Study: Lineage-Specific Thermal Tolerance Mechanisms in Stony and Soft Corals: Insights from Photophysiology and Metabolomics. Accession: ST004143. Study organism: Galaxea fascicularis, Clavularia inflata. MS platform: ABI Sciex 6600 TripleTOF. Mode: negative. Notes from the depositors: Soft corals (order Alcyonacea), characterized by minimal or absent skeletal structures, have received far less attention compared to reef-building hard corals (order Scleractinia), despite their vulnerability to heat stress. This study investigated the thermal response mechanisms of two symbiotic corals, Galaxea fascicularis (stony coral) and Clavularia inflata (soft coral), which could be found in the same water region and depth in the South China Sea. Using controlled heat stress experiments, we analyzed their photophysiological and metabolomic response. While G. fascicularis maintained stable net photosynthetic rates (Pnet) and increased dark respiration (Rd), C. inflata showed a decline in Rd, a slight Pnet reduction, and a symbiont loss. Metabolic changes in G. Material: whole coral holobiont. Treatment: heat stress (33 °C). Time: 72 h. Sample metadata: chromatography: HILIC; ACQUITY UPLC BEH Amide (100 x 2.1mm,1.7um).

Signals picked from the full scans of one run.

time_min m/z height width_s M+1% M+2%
2.55 311.296 2.0e6 7 - -
2.55 521.458 1.8e6 7 48 -
2.55 168.015 1.7e6 13 - -
2.55 535.473 1.6e6 5 43 -
2.55 607.184 1.6e6 9 - -
2.55 734.550 1.4e6 5 - -
2.55 551.505 1.3e6 6 - -
2.55 759.171 1.2e6 3 - -
2.55 608.187 1.2e6 6 - -
2.55 549.489 1.1e6 5 - -
2.55 565.520 8.3e5 5 - -
2.55 124.002 7.9e5 13 - -
2.55 713.527 7.7e5 7 - -
2.55 577.268 7.6e5 7 - -
2.55 563.505 6.9e5 3 - -
2.55 297.280 6.6e5 3 - -
2.55 653.253 6.3e5 3 - -
2.55 467.242 5.9e5 9 - -
2.55 323.187 5.8e5 5 - -
2.56 929.527 8.4e6 13 53 -
2.56 673.345 6.0e6 13 40 25
2.56 627.285 5.4e6 14 40 13
2.56 141.017 5.0e6 29 - -
2.56 105.046 3.1e6 97 - -
2.56 780.519 2.8e6 4 - -
2.56 655.334 2.0e6 12 36 -
2.56 989.551 1.6e6 11 53 -
2.56 97.041 1.4e6 63 - -
2.56 783.217 1.4e6 3 - -
2.56 137.036 1.3e6 77 - -
2.56 1013.546 1.1e6 11 81 -
2.56 533.458 1.0e6 5 - -
2.56 581.459 1.0e6 3 - -
2.56 839.495 9.1e5 7 - -
2.56 509.289 8.0e5 3 - -
2.56 202.988 7.9e5 11 - -
2.56 154.948 7.5e5 31 - -
2.56 253.217 6.8e5 6 - -
2.56 220.996 6.2e5 7 - -
2.58 171.103 4.7e6 7 - -
2.58 523.474 4.3e6 6 36 -
2.58 537.489 4.3e6 5 42 -
2.58 236.991 3.9e6 16 21 -
2.58 114.020 1.5e6 47 - -
2.58 505.427 1.1e6 4 - -
2.58 465.299 1.0e6 16 - -
2.58 909.557 8.4e5 8 - -
2.58 911.573 8.0e5 7 - -
2.58 915.560 8.0e5 5 - -
2.58 491.411 7.4e5 3 - -
2.58 907.542 7.0e5 9 - -
2.58 1041.559 6.8e5 5 - -
2.58 309.135 6.6e5 4 - -
2.58 176.035 6.0e5 9 - -
2.59 397.135 6.3e6 16 22 -
2.59 495.442 3.8e6 6 36 -
2.59 240.028 3.6e6 8 - -
2.59 96.960 3.0e6 5 - -
2.59 493.427 2.4e6 6 36 -
2.59 242.070 2.0e6 5 - -
2.59 507.442 1.9e6 6 47 -
2.59 186.008 1.9e6 9 - -
2.59 960.570 1.5e6 17 48 -
2.59 174.993 1.2e6 11 - -
2.59 902.612 1.2e6 4 - -
2.59 242.025 1.1e6 6 - -
2.59 273.186 6.8e5 12 - -
2.59 172.026 5.5e5 8 - -
2.59 374.992 5.3e5 4 - -
2.60 509.458 6.8e6 4 33 -
2.60 254.070 6.6e6 4 - -
2.60 194.050 4.2e6 4 - -
2.60 129.056 3.6e6 11 - -
2.60 798.528 3.1e6 13 - -
2.60 237.055 2.7e6 4 - -
2.60 483.274 2.0e6 5 - -
2.60 681.349 1.7e6 15 40 -
2.60 467.411 1.6e6 4 - -
2.60 479.411 1.2e6 3 - -
2.60 225.055 1.2e6 4 - -
2.60 165.031 1.1e6 17 - -
2.60 1009.590 9.6e5 4 - -
2.60 141.031 8.4e5 5 - -
2.60 483.309 8.0e5 9 - -
2.60 187.010 7.5e5 14 - -
2.60 169.016 7.0e5 17 - -
2.60 139.040 5.9e5 7 - -
2.61 699.360 9.5e6 16 37 14
2.61 481.258 8.4e6 26 24 -
2.61 1017.578 3.4e6 16 - -
2.61 1045.563 1.6e6 3 - -
2.61 359.015 1.3e6 7 - -
2.61 304.130 1.2e6 7 - -
2.61 672.461 1.0e6 3 - -
2.61 1037.539 7.8e5 11 95 -
2.61 671.329 7.7e5 14 - -
2.61 1003.564 6.6e5 13 - -
2.62 695.441 8.1e6 4 39 -
2.62 230.026 4.2e6 6 - -
2.62 481.427 4.0e6 4 35 -
2.62 983.575 3.5e6 5 58 42
2.62 1015.564 3.2e6 16 73 -
2.62 828.576 1.8e6 6 55 -
2.62 1039.552 1.4e6 9 58 -
2.62 218.026 1.0e6 4 - -
2.62 121.052 7.3e5 14 - -
2.63 192.959 3.7e6 5 - -
2.63 178.978 2.0e6 7 - -
2.63 800.542 1.1e6 8 - -
2.63 759.337 9.9e5 5 - -
2.63 116.973 8.9e5 3 - -
2.64 462.299 4.9e6 13 - -
2.64 176.981 4.4e6 5 - -
2.64 110.281 4.4e6 3 - -
2.64 878.569 1.9e6 5 - -
2.64 733.321 1.9e6 6 - -
2.64 531.273 1.7e6 3 - -
2.64 194.956 1.5e6 3 - -
2.64 159.966 1.3e6 7 - -
2.64 1015.500 1.3e6 4 - -
2.64 285.207 1.1e6 19 - -
2.64 350.206 8.0e5 4 - -
2.64 423.202 7.4e5 7 - -
2.65 110.394 9.0e6 3 23 -
2.65 128.892 5.6e6 3 - -
2.65 107.278 2.2e6 5 - -
2.65 1049.476 2.1e6 5 - -
2.65 830.584 1.9e6 12 - -
2.65 110.168 1.8e6 5 - -
2.65 96.970 9.8e5 8 - -
2.65 208.063 7.3e5 13 - -
2.66 110.505 7.6e6 3 - -
2.66 521.289 4.0e6 3 - -
2.66 1051.483 3.3e6 3 59 59
2.66 110.616 2.7e6 3 - -
2.66 687.337 2.5e6 8 49 -
2.66 227.997 1.6e6 26 - -
2.66 985.529 1.4e6 6 - -
2.66 110.390 1.2e6 5 - -
2.66 98.976 8.6e5 16 - -
2.66 437.201 7.5e5 9 - -
2.68 107.503 6.1e6 3 30 -
2.68 575.227 3.7e6 5 - -
2.68 107.614 3.3e6 4 - -
2.68 228.028 3.0e6 14 - -
2.68 571.279 2.8e6 5 - -
2.68 367.213 2.4e6 10 - -
2.68 463.303 1.7e6 10 - -
2.68 165.989 1.6e6 12 - -
2.68 183.007 1.1e6 13 - -
2.68 136.999 8.4e5 27 - -
2.68 258.008 7.7e5 19 - -
2.68 197.058 7.2e5 15 - -
2.68 323.187 6.8e5 13 - -
2.69 107.279 8.6e6 3 12 -
2.69 107.391 4.6e6 4 - -
2.69 78.919 3.3e6 3 - -
2.69 243.992 1.3e6 24 - -
2.69 136.052 1.3e6 22 - -
2.69 319.166 1.2e6 7 - -
2.69 381.192 9.3e5 12 - -
2.69 156.931 8.9e5 6 - -
2.69 212.033 8.6e5 12 - -
2.69 292.912 7.0e5 6 - -
2.69 194.046 6.7e5 12 - -
2.70 107.615 7.4e6 3 - -
2.70 613.244 4.9e6 6 27 49
2.70 107.727 4.2e6 4 17 -
2.70 549.228 3.6e6 5 - -
2.70 577.244 2.6e6 4 - -
2.70 107.725 1.8e6 4 - -
2.70 649.208 1.6e6 4 - -
2.70 951.490 1.3e6 4 - -
2.70 831.589 1.2e6 3 - -
2.70 132.900 1.2e6 11 - -
2.70 171.068 1.2e6 90 - -
2.70 331.192 1.2e6 11 - -
2.70 451.180 1.1e6 6 - -
2.70 657.140 1.1e6 9 - -
2.70 720.302 1.1e6 9 - -
2.70 559.288 9.7e5 3 - -
2.70 78.590 8.6e5 5 - -
2.70 294.941 6.2e5 9 - -
2.71 483.274 4.6e6 3 - -
2.71 213.017 3.2e6 29 - -
2.71 135.895 2.5e6 11 - -
2.71 195.811 2.4e6 3 - -
2.71 683.306 1.8e6 7 - -
2.71 220.048 1.5e6 5 - -
2.71 989.492 1.1e6 7 - -
2.71 137.892 9.7e5 11 - -
2.71 575.253 9.0e5 11 - -
2.71 541.268 7.7e5 3 - -
2.71 986.525 7.0e5 13 - -
2.71 212.057 6.3e5 5 - -
2.72 439.138 3.1e6 5 - -
2.72 953.504 2.8e6 5 - -
2.72 441.135 1.3e6 3 - -
2.72 182.930 1.3e6 5 - -
2.72 394.054 1.2e6 3 - -
